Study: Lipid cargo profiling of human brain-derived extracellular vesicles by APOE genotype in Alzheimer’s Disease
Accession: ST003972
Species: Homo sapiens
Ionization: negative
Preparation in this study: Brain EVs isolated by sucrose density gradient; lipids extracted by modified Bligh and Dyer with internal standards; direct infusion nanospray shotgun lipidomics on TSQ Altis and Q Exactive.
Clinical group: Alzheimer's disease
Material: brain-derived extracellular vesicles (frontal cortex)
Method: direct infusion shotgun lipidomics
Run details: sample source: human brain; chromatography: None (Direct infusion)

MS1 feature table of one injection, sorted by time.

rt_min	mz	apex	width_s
3.03	804.956	7.0e4	5
3.03	682.575	6.9e4	5
3.04	868.607	8.3e4	5
3.04	890.686	7.6e4	3
3.04	821.518	7.4e4	4
3.04	930.672	6.1e4	5
3.04	768.958	5.9e4	4
3.04	576.955	7.2e4	5
3.04	775.937	7.1e4	4
3.04	841.504	6.6e4	5
3.05	756.556	6.8e4	4
3.07	837.624	8.6e4	5
3.08	682.509	7.5e4	5
3.08	900.527	7.2e4	7
3.08	822.635	6.2e4	4
3.09	974.790	6.3e4	5
3.10	819.538	7.6e4	4
3.10	825.934	7.5e4	5
3.10	890.602	7.0e4	4
3.11	740.012	8.4e4	13
3.12	912.569	7.8e4	11
3.13	851.529	8.0e4	20
3.13	811.570	7.1e4	3
3.14	803.582	6.9e4	4
3.15	799.567	8.4e4	3
3.15	830.554	7.8e4	15
3.18	769.573	8.5e4	7
3.18	594.342	7.8e4	21
3.18	740.524	7.8e4	13
3.18	742.334	7.5e4	21
3.18	954.844	6.5e4	4
3.19	764.538	8.4e4	8
3.19	930.671	7.7e4	3
3.20	742.498	8.9e4	6
3.20	796.516	7.7e4	6
3.20	799.551	7.2e4	4
3.20	570.466	6.9e4	7
3.23	668.379	6.0e4	4
3.26	782.569	8.3e4	7
3.26	694.958	7.6e4	5
3.26	601.324	7.2e4	4
3.26	787.738	5.5e4	4
3.27	866.521	8.7e4	12
3.27	801.513	6.9e4	5
3.28	683.503	8.1e4	5
3.28	699.982	8.0e4	4
3.28	741.490	5.1e4	4
3.29	781.574	7.0e4	4
3.30	756.555	7.2e4	9
3.30	591.404	6.2e4	5
3.31	805.504	8.5e4	6
3.31	785.518	7.5e4	10
3.31	954.844	8.1e4	5
3.31	657.488	8.1e4	15
3.31	601.461	7.6e4	6
3.31	740.539	7.2e4	7
3.31	654.496	6.8e4	4
3.31	845.632	6.8e4	4
3.32	879.671	6.9e4	9
3.32	872.640	6.7e4	4
3.32	682.508	6.6e4	3
3.33	874.675	8.8e4	13
3.33	715.493	8.6e4	4
3.33	878.632	8.2e4	5
3.33	722.513	7.8e4	8
3.33	570.466	7.1e4	17
3.33	845.612	6.9e4	6
3.33	709.442	6.5e4	4
3.33	823.534	6.4e4	6
3.33	639.513	5.8e4	3
3.34	592.363	7.4e4	11
3.36	900.527	8.7e4	19
3.37	850.667	7.3e4	4
3.39	765.526	8.7e4	13
3.39	851.529	8.4e4	6
3.39	936.843	8.2e4	30
3.39	835.569	8.1e4	23
3.39	803.582	7.4e4	6
3.39	937.943	6.8e4	4
3.39	811.569	6.4e4	5
3.40	881.502	8.5e4	6
3.40	661.548	8.2e4	6
3.40	768.958	8.1e4	14
3.40	986.936	7.4e4	5
3.40	650.368	7.4e4	8
3.40	602.177	7.4e4	5
3.40	687.608	6.8e4	13
3.41	947.515	7.2e4	4
3.41	974.791	6.3e4	4
3.42	916.620	8.6e4	4
3.42	830.593	6.6e4	7
3.43	669.580	8.1e4	5
3.43	736.488	7.8e4	7
3.44	632.492	8.8e4	8
3.44	608.321	8.5e4	13
3.44	694.958	7.2e4	6
3.44	902.548	6.8e4	5
3.45	867.522	8.2e4	10
3.46	683.503	8.5e4	9
3.46	740.524	7.0e4	6
3.46	770.365	6.5e4	3
3.47	812.510	8.6e4	5
3.48	866.521	8.0e4	4
3.48	890.686	7.7e4	20
3.49	856.499	7.1e4	3
3.49	573.332	6.8e4	4
3.49	700.989	6.4e4	5
3.50	872.568	8.3e4	7
3.50	722.512	8.3e4	9
3.50	851.528	8.0e4	5
3.50	591.404	6.2e4	9
3.51	954.843	5.7e4	4
3.52	594.342	8.4e4	23
3.52	647.467	8.3e4	14
3.52	819.539	7.2e4	3
3.54	843.521	7.6e4	6
3.56	850.558	8.8e4	15
3.56	859.629	8.7e4	11
3.56	830.555	8.5e4	5
3.56	765.527	8.1e4	17
3.56	842.551	7.7e4	4
3.56	827.521	7.6e4	7
3.56	724.529	7.4e4	13
3.56	853.580	7.3e4	3
3.56	826.561	7.1e4	5
3.56	821.519	6.8e4	3
3.56	756.556	6.1e4	8
3.57	856.645	8.7e4	4
3.57	870.660	8.2e4	7
3.57	832.609	7.7e4	4
3.57	974.790	7.5e4	5
3.57	682.575	7.5e4	6
3.57	652.480	7.2e4	3
3.57	644.559	6.9e4	5
3.58	742.498	8.7e4	24
3.58	900.526	8.7e4	16
3.58	655.564	7.6e4	23
3.58	803.582	7.6e4	6
3.58	683.503	7.5e4	13
3.58	782.568	7.2e4	13
3.59	762.508	7.8e4	25
3.60	562.589	5.7e4	7
3.62	845.612	6.4e4	8
3.62	557.322	5.5e4	4
3.63	592.363	8.4e4	15
3.63	856.537	7.1e4	2
3.63	768.959	6.8e4	5
3.63	878.633	5.9e4	4
3.64	632.493	8.2e4	8
3.64	650.368	6.6e4	3
3.65	801.513	7.6e4	6
3.66	639.513	6.0e4	3
3.66	558.315	5.8e4	7
3.67	788.584	8.5e4	8
3.67	843.520	7.0e4	4
3.68	661.548	8.0e4	5
3.68	699.981	7.5e4	2
3.68	965.562	7.3e4	18
3.68	591.404	7.1e4	10
3.68	912.569	7.0e4	4
3.68	830.555	6.9e4	4
3.68	819.538	6.9e4	8
3.68	796.516	6.9e4	3
3.68	793.559	6.2e4	4
3.68	872.641	6.1e4	4
3.68	821.519	5.6e4	4
3.68	566.443	5.5e4	3
3.69	870.624	8.3e4	20
3.69	696.374	8.2e4	5
3.69	868.606	7.8e4	4
3.69	622.373	7.4e4	5
3.69	614.529	6.8e4	2
3.69	668.380	6.5e4	7
3.70	866.522	7.6e4	7
3.70	562.315	7.5e4	5
3.70	833.650	7.1e4	7
3.71	869.556	6.1e4	7
3.72	573.331	5.8e4	3
3.72	818.629	7.9e4	10
3.72	822.538	7.9e4	6
3.72	851.529	7.0e4	7
3.72	876.590	6.3e4	4
3.73	785.518	6.5e4	4
3.73	914.542	5.8e4	10
3.73	835.648	5.3e4	4
3.74	608.321	7.8e4	13
3.76	627.532	7.3e4	7
3.76	830.594	7.3e4	5
3.76	802.960	6.1e4	4
3.77	724.530	8.2e4	3
3.77	853.580	8.2e4	6
3.77	728.526	8.0e4	12
3.79	971.944	6.2e4	5
3.79	866.521	7.4e4	3
3.79	601.324	6.1e4	6
3.80	828.540	8.0e4	7
3.80	830.555	7.5e4	12
3.80	650.368	6.3e4	6
3.80	919.839	5.1e4	3
3.81	765.527	6.8e4	7
